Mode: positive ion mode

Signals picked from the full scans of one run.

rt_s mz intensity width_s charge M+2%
965 490.436 1.2e1 6 - -
965 509.354 1.0e1 5 - -
966 508.496 2.9e1 4 - -
966 549.526 2.4e1 4 - -
966 472.484 1.0e1 4 - -
966 634.626 4.7e1 5 - -
966 692.698 3.2e1 2 - -
966 704.705 2.7e1 3 - -
966 633.622 2.5e1 2 - -
966 523.509 2.4e1 3 - -
966 680.703 2.4e1 4 - -
966 647.646 2.3e1 5 - -
966 629.588 2.0e1 4 - -
967 556.590 2.2e1 6 - -
967 555.577 2.1e1 13 - -
967 598.635 1.7e1 3 - -
967 138.985 1.4e1 7 - -
967 652.558 1.2e1 5 - -
967 406.339 4.8e1 9 - -
967 624.653 3.9e1 8 - -
967 567.575 3.7e1 5 - -
967 182.197 3.1e1 2 - -
967 553.556 2.9e1 6 - -
967 718.719 1.9e1 4 - -
967 728.720 1.6e1 5 - -
967 140.964 1.2e1 5 - -
967 627.566 1.2e1 4 - -
968 690.697 3.5e1 6 - -
968 498.502 3.0e1 5 - -
968 484.488 2.2e1 5 - -
968 686.665 2.2e1 6 - -
968 527.555 1.5e1 7 - -
968 643.617 1.3e1 6 - -
968 710.652 1.1e1 3 - -
968 746.566 1.0e1 5 - -
968 610.630 4.9e1 16 - -
968 548.523 4.7e1 49 - -
968 141.962 4.1e1 3 - -
968 664.687 4.1e1 9 - -
968 631.603 2.4e1 4 - -
968 414.270 1.0e1 5 - -
969 676.684 4.8e1 3 - -
969 637.657 3.3e1 6 - -
969 537.525 2.9e1 12 - -
969 313.242 2.7e1 10 - -
969 670.642 2.2e1 4 - -
969 597.617 2.2e1 5 - -
969 625.646 2.1e1 4 - -
969 485.381 1.4e1 5 - -
969 574.544 4.3e1 6 1 -
969 583.599 3.2e1 4 - -
969 560.523 3.1e1 7 - -
969 579.569 3.0e1 3 - -
969 623.642 2.3e1 7 - -
970 616.588 4.6e1 27 - -
970 642.588 3.7e1 6 - -
970 243.893 3.2e1 3 - -
970 549.516 2.2e1 3 - -
970 145.959 1.9e1 5 - -
970 658.504 1.8e1 5 - -
970 380.336 1.4e1 4 - -
970 492.455 1.2e1 4 - -
970 184.990 4.7e1 7 - -
970 413.279 3.0e1 6 - -
970 694.720 2.3e1 5 - -
970 521.493 1.9e1 8 - -
970 443.347 1.6e1 4 - -
970 541.568 1.4e1 4 - -
970 453.808 1.3e1 5 - -
971 596.623 4.9e1 5 - -
971 660.653 4.4e1 18 - -
971 526.539 3.6e1 17 - -
971 716.711 2.0e1 7 - -
971 526.420 1.0e1 4 - -
971 562.532 4.4e1 5 - -
971 630.594 4.1e1 6 1 -
971 646.640 4.0e1 11 - -
971 649.651 3.1e1 12 - -
971 523.512 1.9e1 6 - -
972 636.647 4.8e1 16 - -
972 596.612 4.3e1 15 - -
972 540.560 3.6e1 7 - -
972 539.541 3.5e1 5 - -
972 619.605 3.4e1 5 - -
972 609.612 3.3e1 5 - -
972 558.512 2.1e1 4 - -
972 657.627 1.4e1 4 - -
972 514.542 1.4e1 4 - -
972 536.530 3.8e1 9 - -
972 593.593 3.6e1 7 - -
972 496.485 2.7e1 10 - -
972 339.349 1.8e1 5 - -
972 415.309 1.2e1 7 - -
972 261.138 1.1e1 5 - -
973 672.652 2.8e1 6 - -
973 555.567 2.5e1 4 - -
973 663.668 1.9e1 7 - -
973 562.544 5.0e1 3 - -
973 538.540 4.9e1 41 - -
973 630.605 4.4e1 13 - -
